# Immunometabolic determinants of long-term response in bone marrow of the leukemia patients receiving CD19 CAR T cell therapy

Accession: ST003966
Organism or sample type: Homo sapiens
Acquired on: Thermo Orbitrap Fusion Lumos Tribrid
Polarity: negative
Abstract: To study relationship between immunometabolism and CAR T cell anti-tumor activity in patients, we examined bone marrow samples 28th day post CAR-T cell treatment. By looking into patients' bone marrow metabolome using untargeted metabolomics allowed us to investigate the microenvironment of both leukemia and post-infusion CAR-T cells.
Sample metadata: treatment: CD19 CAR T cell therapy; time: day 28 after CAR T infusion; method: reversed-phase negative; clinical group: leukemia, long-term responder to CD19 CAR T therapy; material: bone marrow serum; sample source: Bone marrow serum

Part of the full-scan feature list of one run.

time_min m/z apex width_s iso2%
11.44 475.022 1.0e6 74 -
11.44 646.428 9.7e5 3 -
11.44 287.114 8.7e5 7 -
11.44 359.207 8.6e5 3 -
11.44 339.200 8.0e5 10 -
11.44 473.025 7.9e5 32 -
11.44 559.041 7.7e5 27 -
11.44 325.184 7.3e5 8 -
11.44 329.161 6.6e5 6 -
11.44 271.228 6.4e5 4 -
11.44 509.044 6.3e5 26 -
11.44 231.087 6.3e5 10 -
11.44 605.027 6.1e5 15 -
11.44 505.032 6.1e5 28 -
11.44 259.082 5.9e5 8 -
11.44 591.048 5.7e5 27 -
11.44 311.169 5.4e5 3 -
11.44 343.140 5.3e5 6 -
11.44 243.087 5.2e5 6 -
11.44 427.040 5.0e5 15 -
11.44 271.119 4.8e5 5 -
11.44 547.059 4.8e5 54 -
11.44 453.395 4.7e5 2 -
11.44 621.039 4.6e5 20 -
11.44 609.474 4.6e5 5 -
11.44 449.044 4.6e5 54 -
11.45 136.892 1.2e6 8 -
11.45 429.018 9.0e5 51 -
11.45 521.421 8.0e5 11 -
11.45 467.034 7.6e5 131 -
11.45 391.020 5.3e5 48 -
11.46 423.348 1.2e6 4 -
11.46 443.015 1.1e6 78 -
11.46 403.021 1.1e6 123 -
11.46 419.014 9.1e5 110 -
11.46 555.029 7.7e5 28 -
11.46 461.025 7.2e5 58 -
11.46 310.994 6.2e5 99 -
11.46 571.041 5.5e5 29 -
11.46 587.036 5.4e5 13 -
11.46 154.993 5.1e5 129 -
11.46 591.028 5.0e5 19 -
11.46 495.046 4.2e5 4 -
11.46 375.026 4.2e5 16 -
11.46 233.004 3.6e5 11 -
11.46 561.414 9.6e5 4 -
11.46 459.028 7.5e5 38 -
11.46 202.994 6.5e5 111 -
11.46 615.046 5.7e5 57 -
11.47 337.029 7.5e5 53 -
11.47 159.007 4.6e5 73 -
11.47 157.051 3.7e5 5 -
11.48 308.998 1.2e6 111 -
11.48 561.037 1.1e6 51 -
11.48 191.014 4.5e5 9 -
11.48 535.400 4.4e5 4 -
11.48 599.015 3.7e5 3 -
11.48 306.982 3.1e5 9 -
11.49 302.988 8.9e5 134 -
11.49 231.006 4.7e5 81 -
11.49 270.981 4.3e5 69 -
11.49 625.050 3.7e5 12 -
11.49 132.991 3.1e5 8 -
11.50 209.004 1.0e6 125 -
11.50 173.003 4.6e5 74 -
11.50 693.037 3.3e5 5 -
11.51 331.001 1.1e6 128 -
11.51 252.991 6.4e5 148 -
11.51 289.010 6.1e5 92 -
11.51 197.003 6.1e5 25 -
11.51 205.009 5.7e5 60 -
11.51 178.296 5.5e5 4 -
11.51 286.976 5.3e5 16 -
11.51 441.037 4.7e5 13 -
11.51 319.019 4.7e5 65 -
11.51 482.990 4.5e5 8 -
11.51 211.000 4.5e5 90 -
11.51 421.030 4.3e5 11 -
11.51 675.046 4.2e5 13 -
11.51 131.035 4.0e5 17 -
11.51 159.066 4.0e5 4 -
11.51 613.013 3.9e5 6 -
11.51 651.028 3.8e5 4 -
11.51 200.998 3.6e5 8 -
11.51 253.010 3.5e5 8 -
11.51 307.019 3.5e5 8 -
11.51 531.047 3.4e5 8 -
11.51 277.010 3.4e5 4 -
11.51 356.979 3.3e5 9 -
11.51 537.038 3.1e5 6 -
11.52 597.056 4.2e5 8 -
11.52 330.982 3.5e5 6 -
11.52 142.993 3.3e5 7 -
11.52 649.032 3.2e5 8 -
11.58 283.109 8.5e5 3 -
11.59 178.296 4.2e5 4 -
11.60 659.036 4.1e5 5 -
11.60 645.020 3.8e5 19 -
11.60 657.019 2.7e5 11 -
11.60 395.033 2.7e5 4 -
